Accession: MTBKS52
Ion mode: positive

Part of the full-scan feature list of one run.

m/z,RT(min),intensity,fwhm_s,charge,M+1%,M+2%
112.964,5.53,8.4e0,3,-,-,-
565.163,5.53,5.1e0,5,-,-,-
761.231,5.54,2.4e1,5,-,-,-
177.052,5.54,1.1e1,3,-,-,-
112.513,5.55,5.0e0,5,-,-,-
801.220,5.56,4.4e1,3,-,-,-
835.268,5.56,3.9e1,3,-,-,-
802.209,5.56,2.5e1,5,-,-,-
100.013,5.56,7.1e0,7,-,-,-
557.162,5.56,4.2e1,3,-,-,-
199.993,5.56,7.5e0,5,-,-,-
130.005,5.59,8.1e0,5,-,-,-
141.960,5.60,3.2e1,8,-,-,-
111.985,5.61,2.0e1,9,-,-,-
211.099,5.61,8.1e0,4,-,-,-
186.960,5.61,4.1e1,3,-,-,-
491.121,5.61,8.5e0,4,-,-,-
493.139,5.64,3.3e1,4,-,-,-
115.967,5.64,1.4e1,5,-,-,-
100.507,5.64,1.2e1,13,-,-,-
186.957,5.65,4.4e1,13,-,-,-
600.323,5.65,1.6e1,5,-,-,-
721.210,5.66,1.2e1,3,-,-,-
769.227,5.66,6.1e0,4,-,-,-
437.155,5.67,2.7e1,4,-,-,-
157.999,5.67,1.9e1,4,-,-,-
110.519,5.67,4.1e0,4,-,-,-
128.953,5.68,4.6e1,13,-,-,-
731.293,5.68,5.1e0,5,-,-,-
171.992,5.69,2.0e1,6,-,-,-
800.204,5.69,6.1e0,5,-,-,-
821.297,5.70,9.1e0,4,-,-,-
827.176,5.70,5.1e0,4,-,-,-
159.964,5.71,1.3e1,7,-,-,-
741.162,5.71,1.2e1,5,-,-,-
765.252,5.71,1.1e1,4,-,-,-
711.184,5.72,1.6e1,5,-,-,-
171.988,5.74,1.4e1,4,-,-,-
182.951,5.74,5.1e0,7,-,-,-
112.957,5.76,1.1e1,5,-,-,-
236.945,5.78,8.1e0,5,-,-,-
169.977,5.78,1.3e1,8,-,-,-
186.957,5.79,3.9e1,5,-,-,-
982.833,5.80,2.0e1,4,-,-,-
158.003,5.80,1.8e1,10,-,-,-
114.971,5.80,1.1e1,8,-,-,-
117.963,5.80,8.1e0,4,-,-,-
111.983,5.81,1.7e1,8,-,-,-
341.145,5.81,5.1e0,3,-,-,-
241.885,5.82,1.1e1,5,-,-,-
258.894,5.82,5.1e0,2,-,-,-
754.249,5.83,1.9e1,4,-,-,-
159.963,5.83,1.4e1,7,-,-,-
429.142,5.83,8.7e0,4,-,-,-
831.152,5.83,1.2e1,4,-,-,-
141.961,5.84,3.9e1,21,-,-,-
210.026,5.85,1.4e1,3,-,-,-
100.507,5.88,1.4e1,4,-,-,-
775.214,5.89,2.1e1,3,-,-,-
139.038,5.89,3.5e1,3,-,-,-
156.968,5.89,1.0e1,3,-,-,-
237.960,5.90,4.5e1,4,-,-,-
1293.789,5.90,1.5e1,10,-,-,-
831.240,5.90,1.0e1,3,-,-,-
171.993,5.91,1.1e1,8,-,-,-
690.215,5.93,1.6e1,5,-,-,-
367.095,5.94,3.6e1,4,-,-,-
1484.897,5.94,1.2e1,4,-,-,-
158.000,5.94,2.1e1,16,-,-,-
159.960,5.94,1.2e1,5,-,-,-
1299.992,5.96,8.1e0,5,-,-,-
1278.899,5.98,2.0e1,4,-,-,-
1469.187,6.00,2.0e1,4,-,-,-
130.013,6.00,7.1e0,3,-,-,-
143.960,6.01,5.1e0,3,-,-,-
469.112,6.02,3.0e1,4,-,-,-
110.020,6.02,2.2e1,9,-,-,-
145.925,6.02,1.7e1,6,-,-,-
241.886,6.02,1.0e1,5,-,-,-
102.011,6.02,5.8e0,7,-,-,-
1321.528,6.04,4.1e0,3,-,-,-
631.166,6.05,2.2e1,5,-,-,-
775.212,6.05,4.5e1,5,-,-,-
660.195,6.06,1.6e1,6,-,-,-
112.962,6.07,1.3e1,2,-,-,-
156.966,6.07,7.9e0,3,-,-,-
100.510,6.08,1.7e1,9,-,-,-
171.989,6.08,1.5e1,5,-,-,-
353.094,6.09,2.6e1,8,-,-,-
130.011,6.09,9.1e0,4,-,-,-
114.971,6.11,1.0e1,3,-,-,-
117.934,6.11,6.1e0,4,-,-,-
393.084,6.11,7.1e0,3,-,-,-
1492.102,6.11,7.1e0,4,-,-,-
111.985,6.12,1.7e1,7,-,-,-
867.285,6.12,9.1e0,3,-,-,-
115.965,6.13,2.2e1,23,-,-,-
112.516,6.14,7.1e0,3,-,-,-
112.016,6.15,3.2e1,25,-,-,-
143.958,6.16,1.3e1,5,-,-,-
156.969,6.16,1.2e1,5,-,-,-
184.986,6.18,1.3e1,6,-,-,-
111.981,6.18,1.3e1,6,-,-,-
112.018,6.21,2.4e1,5,-,-,-
130.009,6.21,1.4e1,8,-,-,-
114.969,6.22,1.1e1,7,-,-,-
644.160,6.22,8.1e0,5,-,-,-
114.078,6.22,4.1e0,7,-,-,-
158.001,6.26,2.2e1,5,-,-,-
331.089,6.26,1.9e1,2,-,-,-
102.011,6.26,8.1e0,7,-,-,-
112.966,6.27,1.0e1,5,-,-,-
110.018,6.29,2.2e1,14,-,-,-
156.968,6.29,1.4e1,4,-,-,-
117.936,6.29,8.1e0,5,-,-,-
187.968,6.29,5.1e0,8,-,-,-
179.141,6.30,3.4e1,3,-,-,-
431.142,6.30,2.8e1,5,-,-,-
433.162,6.31,7.1e0,3,-,-,-
481.313,6.32,4.1e1,4,-,-,-
112.017,6.32,2.6e1,12,-,-,-
301.256,6.33,2.6e1,3,-,-,-
1048.468,6.33,6.1e0,4,-,-,-
182.956,6.33,1.1e1,3,-,-,-
100.010,6.33,5.1e0,5,-,-,-
147.964,6.33,4.1e0,4,-,-,-
102.032,6.34,5.1e0,10,-,-,-
141.961,6.38,3.7e1,12,-,-,-
1579.435,6.38,3.3e1,3,-,-,-
806.201,6.38,3.0e1,3,2,60,-
881.155,6.38,1.2e1,3,-,-,-
130.008,6.38,9.1e0,5,-,-,-
1539.463,6.39,1.6e1,3,-,-,-
833.140,6.39,1.6e1,4,-,-,-
807.693,6.39,1.4e1,4,-,-,-
832.162,6.40,2.8e1,5,-,-,-
871.223,6.40,1.2e1,3,-,-,-
149.951,6.40,1.0e1,5,-,-,-
547.288,6.41,4.8e1,4,-,-,-
114.967,6.42,9.1e0,7,-,-,-
111.980,6.43,1.6e1,6,-,-,-
115.961,6.43,1.3e1,7,-,-,-
195.139,6.43,2.1e1,4,-,-,-
100.508,6.44,1.7e1,12,-,-,-
159.966,6.46,1.5e1,7,-,-,-
112.517,6.46,6.1e0,6,-,-,-
158.000,6.47,1.8e1,6,-,-,-
405.127,6.48,1.8e1,3,-,-,-
420.102,6.48,1.3e1,4,-,-,-
159.960,6.50,1.2e1,3,-,-,-
184.977,6.50,1.0e1,5,-,-,-
138.980,6.50,4.1e0,5,-,-,-
112.957,6.51,1.4e1,5,-,-,-
208.954,6.51,5.1e0,3,-,-,-
141.961,6.53,3.9e1,7,-,-,-
114.971,6.54,1.4e1,4,-,-,-
112.960,6.54,1.0e1,4,-,-,-
143.959,6.54,8.7e0,3,-,-,-
115.966,6.55,2.6e1,11,-,-,-
186.959,6.56,5.0e1,45,-,-,-
789.312,6.56,4.1e0,3,-,-,-
100.509,6.57,2.0e1,7,-,-,-
169.982,6.58,1.5e1,4,-,-,-
145.933,6.59,1.7e1,5,-,-,-
275.886,6.59,5.1e0,8,-,-,-
100.013,6.60,9.1e0,3,-,-,-
315.232,6.60,3.4e1,4,-,-,-
141.956,6.60,3.0e1,5,-,-,-
550.301,6.60,2.0e1,3,-,-,-
156.968,6.60,1.4e1,7,-,-,-
126.956,6.60,4.1e0,7,-,-,-
111.984,6.62,2.2e1,11,-,-,-
114.077,6.63,8.1e0,2,-,-,-
138.991,6.63,4.1e0,4,-,-,-
143.960,6.64,9.2e0,4,-,-,-
551.301,6.64,4.4e0,4,-,-,-
129.947,6.66,5.1e0,7,-,-,-
158.008,6.67,1.4e1,3,-,-,-
141.959,6.68,3.8e1,12,-,-,-
149.955,6.68,5.1e0,4,-,-,-
111.519,6.69,1.3e1,13,-,-,-
114.972,6.70,1.2e1,6,-,-,-
112.516,6.70,7.1e0,4,-,-,-
169.980,6.71,2.1e1,5,-,-,-
184.986,6.71,1.9e1,5,-,-,-
187.961,6.72,5.1e0,4,-,-,-
236.933,6.73,9.1e0,5,-,-,-
821.232,6.74,1.7e1,5,-,-,-
154.996,6.75,1.2e1,5,-,-,-
184.977,6.75,1.1e1,4,-,-,-
114.969,6.76,1.0e1,4,-,-,-
130.007,6.76,1.1e1,3,-,-,-
139.987,6.78,1.5e1,3,-,-,-
100.016,6.78,5.1e0,5,-,-,-
557.145,6.79,5.1e0,5,-,-,-
138.977,6.79,4.1e0,5,-,-,-
821.209,6.81,5.1e0,3,-,-,-
112.519,6.83,8.1e0,6,-,-,-
117.932,6.83,6.1e0,4,-,-,-
100.508,6.86,1.7e1,11,-,-,-
